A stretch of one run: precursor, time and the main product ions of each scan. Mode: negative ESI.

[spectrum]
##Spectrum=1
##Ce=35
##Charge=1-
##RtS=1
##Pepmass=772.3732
#m/e | Intensity
92.0923 | 32
100.9329 | 80
134.8482 | 40
138.1011 | 44
157.1943 | 43
158.9744 | 100
212.9867 | 49
247.7750 | 47
365.1978 | 54
469.2304 | 63

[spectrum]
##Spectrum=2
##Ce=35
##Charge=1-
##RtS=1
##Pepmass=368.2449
#m/e | Intensity
72.9869 | 17
180.9761 | 22
183.0495 | 30
199.0444 | 23
224.0760 | 47
296.0967 | 30
324.0912 | 100

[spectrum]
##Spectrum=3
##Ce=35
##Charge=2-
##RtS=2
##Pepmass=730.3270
#m/e | Intensity
125.3409 | 8
134.2716 | 6
134.8148 | 5
140.1821 | 6
146.4048 | 6
147.8782 | 7
152.4418 | 6
155.0575 | 7
158.9744 | 19
158.9839 | 7
173.4051 | 100
229.5216 | 7
240.1149 | 7
256.1149 | 7
279.5602 | 7
286.2332 | 7
298.6502 | 7
304.1691 | 8
305.1303 | 8
313.7204 | 7
432.4760 | 8
590.0889 | 10
647.4207 | 10
684.4278 | 12

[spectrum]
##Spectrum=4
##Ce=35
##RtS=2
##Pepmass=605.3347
#m/e | Intensity
81.8803 | 16
100.9330 | 100
112.9851 | 23
115.9201 | 37
142.0791 | 15
158.9747 | 45
288.2850 | 14
355.3860 | 19
376.1689 | 19
407.1039 | 19
527.0503 | 16

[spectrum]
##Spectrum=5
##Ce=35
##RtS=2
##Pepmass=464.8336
#m/e | Intensity
70.9017 | 19
260.8720 | 100
321.1815 | 20
328.8593 | 77
362.1784 | 19
396.8471 | 26

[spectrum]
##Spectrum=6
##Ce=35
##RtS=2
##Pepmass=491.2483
#m/e | Intensity
74.0959 | 8
90.1139 | 9
100.9330 | 100
115.9200 | 49
126.1341 | 9
158.9746 | 91
205.9733 | 9
331.2654 | 9
445.3522 | 10

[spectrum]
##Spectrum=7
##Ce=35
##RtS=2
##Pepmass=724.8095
#m/e | Intensity
90.9282 | 30
112.9859 | 36
128.9032 | 28
163.1801 | 27
182.8379 | 27
215.9488 | 34
229.0313 | 25
248.9002 | 100
319.0261 | 34
369.2871 | 30
384.8731 | 42
452.8620 | 34
479.1354 | 30
605.5497 | 36

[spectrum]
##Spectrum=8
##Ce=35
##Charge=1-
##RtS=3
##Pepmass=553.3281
#m/e | Intensity
100.9331 | 100
115.9202 | 52
146.0957 | 48
158.9753 | 87
308.1371 | 51
403.4382 | 52
410.2775 | 50
422.2934 | 50

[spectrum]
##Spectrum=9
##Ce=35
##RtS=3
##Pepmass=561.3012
#m/e | Intensity
75.0595 | 64
112.9852 | 100
123.9365 | 66
193.1813 | 60
203.8149 | 77
288.9343 | 74
294.3610 | 70
409.0929 | 65

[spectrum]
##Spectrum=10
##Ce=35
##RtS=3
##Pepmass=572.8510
#m/e | Intensity
76.0044 | 59
99.9284 | 52
101.0069 | 51
131.1101 | 51
164.9265 | 100
174.9544 | 59
284.9293 | 54
299.0943 | 53
304.2729 | 54
324.7934 | 59
368.8969 | 63

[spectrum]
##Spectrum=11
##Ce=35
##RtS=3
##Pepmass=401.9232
#m/e | Intensity
97.0338 | 32
129.9751 | 100
186.0338 | 28
242.2627 | 32
256.7589 | 32

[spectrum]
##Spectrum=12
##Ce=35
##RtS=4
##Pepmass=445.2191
#m/e | Intensity
66.0841 | 6
68.9952 | 31
93.0993 | 5
104.9533 | 6
105.0106 | 6
112.9849 | 100
131.1506 | 6
175.0228 | 6
248.1734 | 6
320.2669 | 6

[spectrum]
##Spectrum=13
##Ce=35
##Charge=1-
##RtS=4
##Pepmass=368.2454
#m/e | Intensity
96.9899 | 17
156.9984 | 29
224.0756 | 53
268.0663 | 27
296.0966 | 63
324.0910 | 100

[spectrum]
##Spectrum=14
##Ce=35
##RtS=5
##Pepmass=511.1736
#m/e | Intensity
102.9561 | 60
112.9843 | 32
159.9782 | 29
238.8694 | 33
306.9187 | 34
315.0607 | 37
333.0717 | 100
465.1669 | 76

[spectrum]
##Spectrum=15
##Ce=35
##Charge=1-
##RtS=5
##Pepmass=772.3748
#m/e | Intensity
100.9327 | 46
133.9230 | 37
152.8763 | 39
158.9742 | 100
202.0946 | 52
280.7200 | 61
362.3101 | 58
462.2861 | 92
545.2285 | 59
624.6043 | 60

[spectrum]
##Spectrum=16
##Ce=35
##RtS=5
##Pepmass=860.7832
#m/e | Intensity
116.0232 | 47
236.0934 | 85
244.9801 | 74
371.7879 | 93
476.3878 | 84
761.5717 | 100

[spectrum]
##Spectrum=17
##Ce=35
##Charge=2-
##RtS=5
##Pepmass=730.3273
#m/e | Intensity
132.1634 | 11
133.4821 | 13
152.3112 | 12
153.2771 | 13
156.7654 | 12
173.4024 | 100
173.4120 | 31
177.2397 | 14
184.1295 | 14
206.8249 | 13
229.7382 | 15
330.0805 | 15
351.7159 | 16
458.0649 | 16
462.2857 | 20
552.3350 | 35
673.2476 | 18
684.4316 | 27
1065.9243 | 17

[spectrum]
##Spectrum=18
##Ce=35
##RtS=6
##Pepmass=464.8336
#m/e | Intensity
91.0898 | 13
96.8888 | 15
183.1468 | 13
243.9142 | 16
260.8719 | 100
288.7346 | 14
328.8582 | 34
396.8462 | 20

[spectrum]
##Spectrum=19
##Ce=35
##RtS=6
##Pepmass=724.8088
#m/e | Intensity
172.8245 | 39
219.1782 | 34
248.9002 | 100
316.1422 | 43
316.9491 | 46
384.8753 | 40
520.8503 | 36
544.2949 | 37
555.4882 | 36
651.6186 | 35

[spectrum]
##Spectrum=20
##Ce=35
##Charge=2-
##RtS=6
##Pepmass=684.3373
#m/e | Intensity
120.5561 | 19
147.2527 | 18
147.2958 | 27
147.3051 | 46
147.3152 | 80
147.3237 | 33
147.3339 | 24
160.3339 | 19
173.4023 | 100
173.4118 | 51
188.6746 | 22
200.1335 | 25
203.9473 | 23
226.8408 | 22
282.6853 | 22
312.9733 | 19
349.0636 | 22
405.0088 | 23
499.5149 | 24
701.8983 | 27
836.1402 | 22
1089.3990 | 24

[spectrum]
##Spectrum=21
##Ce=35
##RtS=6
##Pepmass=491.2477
#m/e | Intensity
70.0339 | 9
98.1347 | 8
100.9330 | 95
115.9200 | 61
158.9747 | 100
185.0213 | 9
257.9454 | 9
316.7134 | 9
445.3515 | 10
455.9082 | 9

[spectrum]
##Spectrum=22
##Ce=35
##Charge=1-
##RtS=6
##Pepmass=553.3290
#m/e | Intensity
100.9330 | 68
155.0391 | 41
158.9748 | 100
438.4927 | 45
496.4919 | 41

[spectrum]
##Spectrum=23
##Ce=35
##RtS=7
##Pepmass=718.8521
#m/e | Intensity
89.3858 | 10
90.4544 | 10
90.5942 | 8
94.2189 | 9
103.1790 | 9
105.2447 | 9
173.3991 | 23
173.4083 | 100
174.9559 | 18
373.4549 | 10
408.8657 | 10

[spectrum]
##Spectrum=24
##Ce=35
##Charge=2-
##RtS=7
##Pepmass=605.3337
#m/e | Intensity
112.3313 | 7
114.4438 | 7
115.9200 | 15
120.0900 | 7
121.7465 | 8
136.9000 | 7
158.9745 | 31
173.3995 | 18
173.4088 | 100
190.0479 | 8
214.6656 | 9
262.1967 | 10
560.2507 | 10
683.6056 | 11
720.6583 | 13

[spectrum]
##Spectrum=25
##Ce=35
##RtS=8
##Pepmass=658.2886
#m/e | Intensity
85.0420 | 6
110.9250 | 6
158.9748 | 10
375.2375 | 17
480.2953 | 100
565.7222 | 6
612.3920 | 44

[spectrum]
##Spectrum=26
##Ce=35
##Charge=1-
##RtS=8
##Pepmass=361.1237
#m/e | Intensity
61.9878 | 100
63.0599 | 5
130.1067 | 5
336.1980 | 6

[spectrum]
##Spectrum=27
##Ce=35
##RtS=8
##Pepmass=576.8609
#m/e | Intensity
116.0300 | 19
149.8300 | 22
174.9554 | 43
228.9388 | 21
275.2500 | 21
304.9125 | 100
340.1188 | 24
567.3458 | 22

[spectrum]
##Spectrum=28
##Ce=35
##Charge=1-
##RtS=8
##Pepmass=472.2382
#m/e | Intensity
83.9466 | 98
116.8518 | 89
158.0115 | 97
260.8721 | 100
342.0017 | 91
409.8948 | 96

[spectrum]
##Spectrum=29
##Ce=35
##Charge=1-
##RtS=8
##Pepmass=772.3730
#m/e | Intensity
90.9302 | 24
98.9571 | 24
100.9329 | 79
158.9743 | 100
227.8562 | 44
285.0394 | 53
299.0478 | 43
322.3002 | 43
436.1357 | 49
660.1680 | 53
690.1680 | 49
708.0817 | 47

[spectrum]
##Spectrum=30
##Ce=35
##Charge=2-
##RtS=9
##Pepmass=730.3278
#m/e | Intensity
125.4661 | 7
135.5403 | 6
136.6687 | 7
142.6408 | 7
149.5606 | 7
156.3430 | 7
156.3586 | 7
158.9748 | 8
162.5885 | 7
165.9305 | 7
173.3991 | 19
173.4087 | 100
175.2362 | 8
188.5406 | 8
222.2941 | 8
314.5699 | 9
462.2834 | 18
510.0204 | 9
552.3351 | 19
684.4321 | 28
1018.3401 | 9
1176.6949 | 10

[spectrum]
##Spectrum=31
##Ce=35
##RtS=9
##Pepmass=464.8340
#m/e | Intensity
81.0329 | 23
162.8126 | 23
260.8720 | 100
319.8121 | 25
328.8600 | 61
364.0067 | 24
366.1367 | 23
396.8460 | 38
441.1208 | 22

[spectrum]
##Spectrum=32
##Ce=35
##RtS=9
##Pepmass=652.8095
#m/e | Intensity
93.9382 | 85
138.8720 | 100
301.0318 | 82
381.2112 | 89

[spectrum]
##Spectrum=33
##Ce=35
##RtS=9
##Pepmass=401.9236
#m/e | Intensity
65.8106 | 16
69.3774 | 14
95.1779 | 17
129.9749 | 47
130.4844 | 15
147.2858 | 19
147.2946 | 21
147.3037 | 27
147.3133 | 76
147.3221 | 27
147.3309 | 30
173.4092 | 100
180.9114 | 17

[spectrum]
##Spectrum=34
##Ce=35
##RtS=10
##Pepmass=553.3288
#m/e | Intensity
100.9330 | 100
115.9198 | 48
158.9743 | 69
184.9684 | 40
207.8031 | 37
239.1220 | 43
365.8397 | 37

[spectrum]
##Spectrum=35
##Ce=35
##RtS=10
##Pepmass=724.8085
#m/e | Intensity
119.9921 | 39
126.1087 | 36
149.1431 | 37
243.8344 | 49
248.9001 | 100
354.9142 | 36
384.8742 | 46
520.8511 | 56

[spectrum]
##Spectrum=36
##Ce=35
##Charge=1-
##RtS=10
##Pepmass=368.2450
#m/e | Intensity
113.9623 | 14
115.9080 | 14
122.9958 | 15
123.1115 | 16
134.0827 | 17
138.9685 | 14
152.9623 | 14
199.0448 | 28
224.0757 | 52
296.0970 | 41
324.0918 | 100

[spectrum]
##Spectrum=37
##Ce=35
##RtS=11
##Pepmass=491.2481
#m/e | Intensity
84.9732 | 7
100.9330 | 100
115.9200 | 53
154.8176 | 7
158.9747 | 82
232.2516 | 6
381.8604 | 6
392.2711 | 9
414.3625 | 7
487.2386 | 6

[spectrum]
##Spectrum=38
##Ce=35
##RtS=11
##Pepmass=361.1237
#m/e | Intensity
61.9878 | 100
70.8978 | 5
172.2108 | 6
199.1548 | 5
249.7917 | 5

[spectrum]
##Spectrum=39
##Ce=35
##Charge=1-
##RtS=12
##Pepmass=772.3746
#m/e | Intensity
88.0977 | 22
98.9271 | 20
100.9330 | 56
115.0817 | 25
158.1916 | 30
158.9746 | 100
253.9878 | 40
350.3005 | 41
462.2822 | 42

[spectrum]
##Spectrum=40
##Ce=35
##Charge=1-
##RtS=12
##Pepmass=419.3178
#m/e | Intensity
89.0238 | 100
130.8575 | 20
148.9563 | 23
172.2126 | 19
375.2748 | 26
384.0018 | 24

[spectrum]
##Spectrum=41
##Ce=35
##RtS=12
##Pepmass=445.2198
#m/e | Intensity
68.9952 | 44
77.9430 | 6
78.0097 | 5
103.0183 | 5
104.9534 | 7
106.0242 | 5
112.9850 | 100
257.0117 | 6
260.7321 | 5
334.3466 | 5
434.0501 | 5

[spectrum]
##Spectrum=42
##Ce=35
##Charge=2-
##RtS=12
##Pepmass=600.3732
#m/e | Intensity
110.9618 | 10
111.7163 | 10
114.0943 | 9
115.9406 | 9
120.0461 | 10
126.3612 | 12
138.9647 | 11
147.2971 | 18
147.3061 | 29
147.3161 | 45
147.3251 | 20
147.3331 | 14
167.7250 | 11
173.4048 | 100
177.4900 | 11
240.9946 | 13
339.4626 | 14
363.7127 | 16
382.4082 | 15
391.8049 | 15
491.7813 | 17
526.3393 | 16
540.8092 | 14
871.4380 | 18
947.7839 | 15
1196.4697 | 19

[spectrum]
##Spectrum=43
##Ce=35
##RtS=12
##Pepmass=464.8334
#m/e | Intensity
125.1345 | 14
133.9659 | 15
156.9103 | 14
260.8721 | 100
265.8889 | 16
304.8705 | 15
328.8593 | 45
396.8465 | 20

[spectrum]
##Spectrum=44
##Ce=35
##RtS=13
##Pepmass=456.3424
#m/e | Intensity
71.0785 | 21
93.0063 | 23
104.0533 | 23
151.9577 | 25
182.0664 | 30
185.1025 | 26
218.7779 | 23
261.1890 | 27
392.2341 | 100
410.2454 | 81

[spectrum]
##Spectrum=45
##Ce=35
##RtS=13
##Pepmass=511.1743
#m/e | Intensity
102.9564 | 35
112.9849 | 14
189.9167 | 18
238.8697 | 16
238.9301 | 33
306.8576 | 17
306.9190 | 18
333.0715 | 100
371.3112 | 16
465.1680 | 41
474.0636 | 19

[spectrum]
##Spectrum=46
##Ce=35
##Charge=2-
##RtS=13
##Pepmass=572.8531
#m/e | Intensity
107.6616 | 11
128.3784 | 10
135.4056 | 10
147.2521 | 13
147.2875 | 13
147.2950 | 21
147.3051 | 26
147.3143 | 54
147.3240 | 16
147.3332 | 20
153.4651 | 12
154.5006 | 11
155.5797 | 12
158.1841 | 12
164.9260 | 25
173.4056 | 100
174.1269 | 12
175.1737 | 15
185.9626 | 11
211.4429 | 12
241.2803 | 13
368.8947 | 19
394.8972 | 14
399.5029 | 15
558.7675 | 16
768.1255 | 21
840.9084 | 17
979.2032 | 14

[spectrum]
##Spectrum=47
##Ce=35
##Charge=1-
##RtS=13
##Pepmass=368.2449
#m/e | Intensity
68.0490 | 18
183.0498 | 48
187.8504 | 22
192.1919 | 19
199.0441 | 22
224.0760 | 69
264.0352 | 26
268.0653 | 26
296.0963 | 54
318.0078 | 19
324.0917 | 100
331.9172 | 19

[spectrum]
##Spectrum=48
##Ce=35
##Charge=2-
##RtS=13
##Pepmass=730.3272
#m/e | Intensity
149.3460 | 9
152.5208 | 9
156.9733 | 10
158.9743 | 17
173.4005 | 49
173.4100 | 100
201.8894 | 10
206.1148 | 11
206.9783 | 10
248.3867 | 12
274.2955 | 11
298.6478 | 13
303.8620 | 13
366.9737 | 12
552.3323 | 17
594.3769 | 27
684.4305 | 35
691.3668 | 12
767.3431 | 14
841.7664 | 13

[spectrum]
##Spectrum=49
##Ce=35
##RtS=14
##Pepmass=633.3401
#m/e | Intensity
77.9102 | 100
78.0663 | 77
250.1074 | 99
263.9630 | 80
480.3424 | 87
556.4857 | 99

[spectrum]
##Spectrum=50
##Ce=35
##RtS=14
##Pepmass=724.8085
#m/e | Intensity
112.9856 | 72
180.1738 | 46
211.9766 | 40
225.8185 | 40
248.8995 | 79
266.9580 | 39
316.8883 | 100
368.1261 | 45
384.8747 | 63

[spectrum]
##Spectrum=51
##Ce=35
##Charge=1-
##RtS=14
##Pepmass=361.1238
#m/e | Intensity
61.9878 | 100
77.9361 | 5
86.9075 | 5
116.0070 | 5
117.9787 | 5
124.0096 | 5
251.2666 | 6

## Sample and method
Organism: Homo sapiens
Acquired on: Obitrap ID-X Tribrid
Clinical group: deceased body donor
Time: 834 days post-mortem
Decomposition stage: Skeletonised
Method: HILIC, negative ESI, metabolomics
Material: tibial bone
Project: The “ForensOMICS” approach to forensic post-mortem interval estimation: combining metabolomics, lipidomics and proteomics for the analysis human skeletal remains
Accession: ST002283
